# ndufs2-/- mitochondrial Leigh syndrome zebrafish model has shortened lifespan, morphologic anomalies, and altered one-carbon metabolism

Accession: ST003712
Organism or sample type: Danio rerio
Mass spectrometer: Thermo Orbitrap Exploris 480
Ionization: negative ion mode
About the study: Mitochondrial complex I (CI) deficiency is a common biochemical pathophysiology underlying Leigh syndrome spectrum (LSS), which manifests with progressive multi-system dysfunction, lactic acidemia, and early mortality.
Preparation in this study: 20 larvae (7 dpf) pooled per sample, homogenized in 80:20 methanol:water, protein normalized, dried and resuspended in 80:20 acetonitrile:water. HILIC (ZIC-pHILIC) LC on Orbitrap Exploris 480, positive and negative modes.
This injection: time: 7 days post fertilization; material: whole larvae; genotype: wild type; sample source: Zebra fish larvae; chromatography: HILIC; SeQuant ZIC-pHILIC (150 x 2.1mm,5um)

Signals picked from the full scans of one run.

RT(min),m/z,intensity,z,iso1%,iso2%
7.86,970.979,2.7e5,-,-,-
7.86,166.030,2.3e5,-,-,-
7.86,348.088,2.3e5,-,-,-
7.86,156.002,2.2e5,-,-,-
7.86,134.048,2.0e5,-,-,-
7.86,384.011,2.0e5,-,-,-
7.86,156.999,1.5e5,-,-,-
7.86,100.004,1.4e5,-,-,-
7.86,669.205,1.3e5,-,-,-
7.86,119.025,1.2e5,-,-,-
7.88,403.018,9.7e5,-,-,-
7.88,403.556,7.7e5,2,42,-
7.88,385.008,7.7e5,-,-,-
7.88,929.410,3.8e5,-,-,-
7.88,629.290,2.7e5,-,-,-
7.88,171.067,2.5e5,-,-,-
7.88,402.022,2.3e5,-,-,-
7.88,299.025,1.6e5,-,-,-
7.90,113.036,1.5e6,-,-,-
7.90,147.030,1.3e6,-,-,-
7.90,112.988,1.2e6,-,-,-
7.90,194.032,9.1e5,-,-,-
7.90,395.084,7.2e5,-,-,-
7.90,145.015,7.1e5,-,-,-
7.90,294.030,6.5e5,-,-,-
7.90,208.935,6.3e5,-,-,-
7.90,323.074,5.3e5,-,-,-
7.90,347.026,4.2e5,-,-,-
7.90,412.032,3.8e5,-,-,-
7.90,95.025,3.5e5,-,-,-
7.90,299.098,3.4e5,-,-,-
7.90,210.932,3.2e5,-,-,-
7.90,213.050,3.0e5,-,-,-
7.90,372.117,2.4e5,-,-,-
7.90,235.130,2.1e5,-,-,-
7.90,150.035,2.0e5,-,-,-
7.90,297.973,1.9e5,-,-,-
7.90,942.923,1.5e5,-,-,-
7.90,767.293,1.5e5,2,71,-
7.90,156.029,1.4e5,-,-,-
7.90,378.105,1.3e5,-,-,-
7.90,878.932,1.2e5,-,-,-
7.90,315.072,1.2e5,-,-,-
7.93,172.958,7.7e5,-,-,-
7.93,114.020,6.2e5,-,-,-
7.93,325.116,5.4e5,-,-,-
7.93,305.063,4.5e5,-,-,-
7.93,182.032,3.4e5,-,-,-
7.93,123.020,2.5e5,-,-,-
7.93,285.082,2.5e5,-,-,-
7.93,241.181,1.9e5,-,-,-
7.93,153.029,1.6e5,-,-,-
7.93,199.098,1.6e5,-,-,-
7.93,206.011,1.3e5,-,-,-
7.93,116.935,1.2e5,-,-,-
7.93,112.012,1.1e5,-,-,-
7.95,254.016,1.6e6,1,10,-
7.95,307.068,7.8e5,-,-,-
7.95,259.094,5.4e5,-,-,-
7.95,222.135,5.0e5,-,-,-
7.95,102.020,4.4e5,-,-,-
7.95,236.005,3.8e5,-,-,-
7.95,249.056,3.7e5,-,-,-
7.95,585.272,2.7e5,-,-,-
7.95,248.042,2.3e5,-,-,-
7.95,189.077,2.2e5,-,-,-
7.95,471.106,2.0e5,-,-,-
7.95,969.187,1.9e5,-,-,-
7.95,127.004,1.8e5,-,-,-
7.95,186.040,1.7e5,-,-,-
7.95,198.955,1.3e5,-,-,-
7.95,327.182,1.1e5,-,-,-
7.98,200.050,1.4e6,-,-,-
7.98,300.040,8.5e5,-,-,-
7.98,233.031,8.0e5,-,-,-
7.98,386.078,7.7e5,1,17,84
7.98,275.089,7.2e5,-,-,-
7.98,161.057,6.4e5,-,-,-
7.98,453.074,5.8e5,-,-,-
7.98,686.101,5.8e5,1,20,-
7.98,175.030,4.3e5,-,-,-
7.98,628.788,4.2e5,-,-,-
7.98,475.056,2.5e5,-,-,-
7.98,218.031,2.4e5,-,-,-
7.98,216.015,2.4e5,-,-,-
7.98,230.067,1.8e5,-,-,-
7.98,491.030,1.7e5,-,-,-
7.98,154.948,1.6e5,-,-,-
7.98,163.025,1.4e5,-,-,-
8.00,264.055,1.3e6,1,11,-
8.00,278.999,7.3e5,-,-,-
8.00,211.002,3.1e5,-,-,-
8.00,356.976,2.7e5,-,-,-
8.00,409.177,2.5e5,-,-,-
8.00,469.048,2.3e5,-,-,-
8.00,221.067,2.2e5,-,-,-
8.00,264.109,2.1e5,-,-,-
8.00,219.052,2.0e5,-,-,-
8.00,702.075,1.8e5,-,-,-
8.00,213.186,1.8e5,-,-,-
8.00,278.003,1.7e5,-,-,-
8.00,238.021,1.6e5,-,-,-
8.00,311.169,1.5e5,-,-,-
8.00,306.049,1.4e5,-,-,-
8.00,158.083,1.3e5,-,-,-
8.02,121.030,1.8e6,1,8,-
8.02,367.052,1.1e6,-,-,-
8.02,253.003,5.5e5,-,-,-
8.02,365.037,4.2e5,-,-,-
8.02,190.036,3.1e5,-,-,-
8.02,503.084,2.6e5,-,-,-
8.02,385.063,2.5e5,-,-,-
8.02,257.240,2.5e5,-,-,-
8.02,653.141,2.3e5,-,-,-
8.02,224.972,1.8e5,-,-,-
8.02,651.118,1.6e5,-,-,-
8.02,123.902,1.5e5,-,-,-
8.02,228.205,1.2e5,-,-,-
8.05,87.009,1.8e6,-,-,-
8.05,202.073,1.4e6,1,8,-
8.05,344.033,1.1e6,1,14,-
8.05,332.082,7.8e5,-,-,-
8.05,170.046,6.9e5,-,-,-
8.05,635.144,6.6e5,-,-,-
8.05,375.038,6.1e5,-,-,-
8.05,341.052,5.1e5,-,-,-
8.05,613.162,4.6e5,-,-,-
8.05,481.102,3.5e5,1,51,-
8.05,234.992,2.9e5,-,-,-
8.05,189.004,2.6e5,-,-,-
8.05,245.078,2.4e5,-,-,-
8.05,379.070,2.3e5,-,-,-
8.05,296.063,2.3e5,-,-,-
8.05,201.022,2.3e5,-,-,-
8.05,374.042,1.8e5,-,-,-
8.05,299.260,1.4e5,-,-,-
8.07,175.023,1.7e6,-,-,-
8.07,166.023,1.3e6,1,14,-
8.07,390.081,6.8e5,-,-,-
8.07,159.067,6.5e5,-,-,-
8.07,288.067,6.1e5,-,-,-
8.07,521.133,5.2e5,-,-,-
8.07,254.079,4.1e5,-,-,-
8.07,116.036,3.2e5,-,-,-
8.07,796.228,2.8e5,-,-,-
8.07,175.031,2.7e5,-,-,-
8.07,543.115,2.5e5,-,-,-
8.07,942.421,2.5e5,-,-,-
8.07,170.057,2.0e5,-,-,-
8.07,86.025,1.5e5,-,-,-
8.07,296.052,1.5e5,-,-,-
8.07,344.110,1.4e5,-,-,-
8.07,417.323,1.4e5,-,-,-
8.07,242.177,1.1e5,-,-,-
8.07,149.061,1.1e5,-,-,-
8.09,489.144,4.9e5,-,-,-
8.09,288.054,4.7e5,-,-,-
8.09,148.062,3.7e5,-,-,-
8.09,511.125,2.1e5,-,-,-
8.09,847.185,1.9e5,-,-,-
8.09,290.071,1.7e5,-,-,-
8.09,210.089,1.6e5,-,-,-
8.09,146.042,1.6e5,-,-,-
8.09,278.052,1.6e5,-,-,-
8.09,255.229,1.2e5,-,-,-
8.09,290.035,1.1e5,-,-,-
8.09,234.099,1.1e5,-,-,-
8.12,338.074,9.3e5,1,15,-
8.12,287.102,5.2e5,-,-,-
8.12,383.084,3.3e5,-,-,-
8.12,96.009,2.5e5,-,-,-
8.12,199.171,2.2e5,-,-,-
8.12,228.099,2.1e5,-,-,-
8.12,685.761,1.4e5,-,-,-
8.14,336.088,1.9e6,1,13,-
8.14,173.057,5.5e5,-,-,-
8.14,258.063,5.3e5,-,-,-
8.14,397.115,5.1e5,-,-,-
8.14,244.060,3.6e5,-,-,-
8.14,320.063,3.2e5,-,-,-
8.14,154.028,2.5e5,-,-,-
8.14,365.109,2.5e5,-,-,-
8.14,152.003,2.0e5,-,-,-
8.14,699.309,2.0e5,-,-,-
8.14,232.083,1.9e5,-,-,-
8.14,193.036,1.6e5,-,-,-
8.14,234.045,1.4e5,-,-,-
8.14,505.119,1.3e5,-,-,-
8.17,168.028,2.0e6,-,-,-
8.17,196.026,1.3e6,-,-,-
8.17,331.056,1.3e6,-,-,-
8.17,171.041,1.2e6,1,7,-
8.17,174.089,8.3e5,-,-,-
8.17,169.047,7.4e5,1,16,-
8.17,184.002,4.4e5,-,-,-
8.17,351.094,4.4e5,-,-,-
8.17,228.065,3.9e5,-,-,-
8.17,659.233,3.7e5,-,-,-
8.17,122.986,2.9e5,-,-,-
8.17,205.036,2.7e5,-,-,-
